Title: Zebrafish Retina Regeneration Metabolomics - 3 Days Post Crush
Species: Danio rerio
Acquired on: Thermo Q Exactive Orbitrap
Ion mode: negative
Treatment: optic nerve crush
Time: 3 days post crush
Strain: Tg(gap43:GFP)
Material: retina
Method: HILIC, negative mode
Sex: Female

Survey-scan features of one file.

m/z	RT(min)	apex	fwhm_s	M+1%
340.968	6.19	3.7e5	16	-
167.001	6.19	2.9e5	17	-
263.990	6.19	2.9e5	17	-
243.099	6.19	2.2e5	4	-
248.974	6.19	2.1e5	20	-
275.055	6.19	1.8e5	4	-
264.987	6.19	1.6e5	19	-
264.003	6.19	1.1e5	10	-
170.043	6.20	1.6e6	9	6
171.027	6.20	4.4e5	16	-
199.070	6.20	3.2e5	9	-
363.141	6.20	2.0e5	6	-
200.054	6.20	1.8e5	9	-
421.067	6.20	1.3e5	4	-
310.014	6.22	1.1e6	5	9
421.185	6.22	6.4e5	5	-
168.077	6.22	5.5e5	5	-
295.067	6.22	4.4e5	7	-
402.116	6.22	2.5e5	6	33
123.901	6.22	2.4e5	41	-
385.053	6.22	2.2e5	6	38
273.085	6.22	1.6e5	4	-
115.920	6.22	1.4e5	10	-
292.092	6.24	1.3e6	6	11
101.060	6.24	1.0e6	23	-
443.167	6.24	8.5e5	5	20
462.032	6.24	5.7e5	6	18
203.104	6.24	5.2e5	7	-
211.085	6.24	4.8e5	6	-
166.098	6.24	3.9e5	6	-
322.103	6.24	3.7e5	6	-
321.119	6.24	3.6e5	6	-
306.077	6.24	2.2e5	5	-
374.095	6.24	1.8e5	6	-
252.047	6.24	1.5e5	8	-
268.048	6.24	1.3e5	6	-
178.037	6.24	1.2e5	9	-
294.028	6.24	1.1e5	8	-
133.013	6.26	1.2e6	6	-
302.056	6.26	6.0e5	6	-
246.030	6.26	1.1e5	9	-
272.884	6.27	2.0e6	9	-
208.934	6.27	1.6e6	22	-
195.906	6.27	9.0e5	25	-
226.996	6.27	6.3e5	18	8
210.932	6.27	5.9e5	22	-
286.913	6.27	5.7e5	15	-
235.954	6.27	5.6e5	20	-
257.975	6.27	5.1e5	20	-
350.861	6.27	4.2e5	8	28
273.884	6.27	4.0e5	9	-
236.953	6.27	3.9e5	8	-
146.965	6.27	3.8e5	8	-
254.016	6.27	3.4e5	19	-
313.932	6.27	3.1e5	19	-
288.910	6.27	2.5e5	15	-
335.952	6.27	2.2e5	19	-
235.046	6.27	1.7e5	5	-
209.934	6.27	1.6e5	22	-
290.894	6.27	1.5e5	8	-
274.880	6.27	1.5e5	14	-
290.946	6.27	1.3e5	14	-
236.005	6.27	1.2e5	8	-
101.023	6.31	1.0e6	6	-
430.158	6.31	8.0e5	6	20
145.013	6.33	2.0e6	19	-
337.078	6.33	1.5e6	5	-
152.986	6.33	6.3e5	4	-
292.081	6.33	5.0e5	21	-
417.126	6.33	3.8e5	10	16
175.024	6.33	3.6e5	6	-
132.867	6.33	2.8e5	13	-
538.190	6.33	2.5e5	10	18
719.204	6.33	2.3e5	4	-
136.107	6.34	1.3e6	8	-
259.130	6.34	3.1e5	5	-
472.179	6.34	2.5e5	10	-
232.925	6.36	2.3e6	21	-
310.903	6.36	9.9e5	15	-
218.067	6.36	7.6e5	4	-
292.892	6.36	4.0e5	15	-
233.924	6.36	3.6e5	21	13
201.124	6.36	3.3e5	5	-
370.870	6.36	3.0e5	8	24
292.947	6.36	2.6e5	16	-
234.922	6.36	2.1e5	22	-
311.902	6.36	2.1e5	15	-
314.928	6.36	1.5e5	10	31
312.899	6.36	1.4e5	14	-
271.941	6.36	1.1e5	17	-
374.895	6.36	1.1e5	10	-
127.050	6.38	1.7e5	7	-
276.037	6.40	1.4e5	21	-
539.021	6.40	1.3e5	7	-
459.046	6.41	2.2e6	10	12
426.126	6.41	1.9e6	10	19
533.137	6.41	1.8e6	6	24
221.067	6.41	1.7e6	6	9
118.050	6.41	1.5e6	3	-
101.023	6.41	1.2e6	7	6
281.088	6.41	8.8e5	6	12
483.134	6.41	8.3e5	10	18
143.034	6.41	6.3e5	10	8
515.210	6.41	5.7e5	5	24
295.098	6.41	5.3e5	3	-
487.132	6.41	4.8e5	9	19
263.078	6.41	4.6e5	5	-
423.113	6.41	4.2e5	10	19
387.115	6.41	3.9e5	10	-
204.051	6.41	3.6e5	5	-
113.023	6.41	3.4e5	13	-
466.125	6.41	3.1e5	10	-
441.035	6.41	2.3e5	12	-
461.152	6.41	2.0e5	9	-
303.070	6.41	1.9e5	10	-
765.231	6.41	1.9e5	4	-
475.131	6.41	1.8e5	5	-
457.051	6.41	1.6e5	5	-
323.099	6.41	1.6e5	5	-
445.121	6.41	1.5e5	9	-
479.054	6.41	1.5e5	10	-
415.110	6.41	1.4e5	10	-
545.173	6.41	1.3e5	9	-
97.028	6.41	1.3e5	5	-
472.168	6.41	1.2e5	7	-
416.142	6.43	1.1e6	4	16
245.078	6.43	2.2e5	4	-
244.131	6.43	1.5e5	8	-
498.145	6.43	1.4e5	4	-
496.180	6.43	1.2e5	6	-
83.013	6.43	1.0e5	12	-
247.990	6.45	6.5e5	4	-
175.024	6.45	4.3e5	7	-
254.982	6.45	4.1e5	4	-
170.012	6.45	2.5e5	6	-
279.099	6.45	1.9e5	7	-
292.017	6.47	2.1e6	6	4
74.024	6.47	2.0e6	10	-
136.107	6.47	1.3e6	9	-
156.027	6.47	1.2e6	6	-
173.957	6.47	6.5e5	12	14
174.954	6.47	4.5e5	13	-
103.039	6.47	4.3e5	8	-
369.994	6.47	3.8e5	5	-
293.016	6.47	1.8e5	6	-
156.998	6.47	1.8e5	24	-
215.065	6.47	1.6e5	4	-
232.014	6.47	1.3e5	6	-
265.996	6.47	1.3e5	5	-
238.031	6.47	1.3e5	5	-
264.998	6.47	1.2e5	4	-
232.979	6.48	1.1e6	7	-
200.054	6.48	9.6e5	5	-
254.961	6.48	2.9e5	5	-
305.065	6.48	2.5e5	4	-
259.092	6.48	2.4e5	5	-
214.039	6.48	1.9e5	6	-
250.985	6.48	1.7e5	5	-
260.046	6.48	1.3e5	4	-
233.979	6.48	1.3e5	12	-
225.062	6.50	2.3e6	5	-
173.093	6.50	2.1e6	7	7
282.120	6.50	2.0e6	4	-
242.052	6.50	1.5e6	5	-
214.049	6.50	1.2e6	4	-
264.073	6.50	1.1e6	4	-
114.933	6.50	8.8e5	24	-
184.059	6.50	7.8e5	5	-
154.062	6.50	7.3e5	6	-
201.981	6.50	5.5e5	5	-
223.020	6.50	4.6e5	5	-
256.050	6.50	3.6e5	25	-
72.008	6.50	3.3e5	5	-
279.016	6.50	2.8e5	4	-
121.040	6.50	2.7e5	61	-
350.110	6.50	2.3e5	26	-
159.077	6.50	2.3e5	6	-
198.044	6.50	2.3e5	4	-
125.024	6.50	2.2e5	17	-
84.044	6.50	1.8e5	5	-
132.066	6.50	1.5e5	5	-
278.019	6.50	1.4e5	4	-
112.987	6.50	1.2e5	10	-
106.013	6.50	1.1e5	6	-
203.056	6.52	1.7e6	5	8
127.050	6.52	9.1e5	3	-
84.008	6.52	8.5e5	25	-
101.023	6.52	7.7e5	6	-
278.982	6.52	7.6e5	5	11
111.008	6.52	7.3e5	7	-
281.046	6.52	7.0e5	4	-
165.040	6.52	5.4e5	7	-
103.039	6.52	4.4e5	6	-
308.099	6.52	4.0e5	5	-
230.115	6.52	3.4e5	4	-
192.911	6.52	3.2e5	25	-
286.103	6.52	3.1e5	4	-
85.028	6.52	1.9e5	26	-
207.051	6.52	1.7e5	5	-
196.902	6.52	1.6e5	13	-
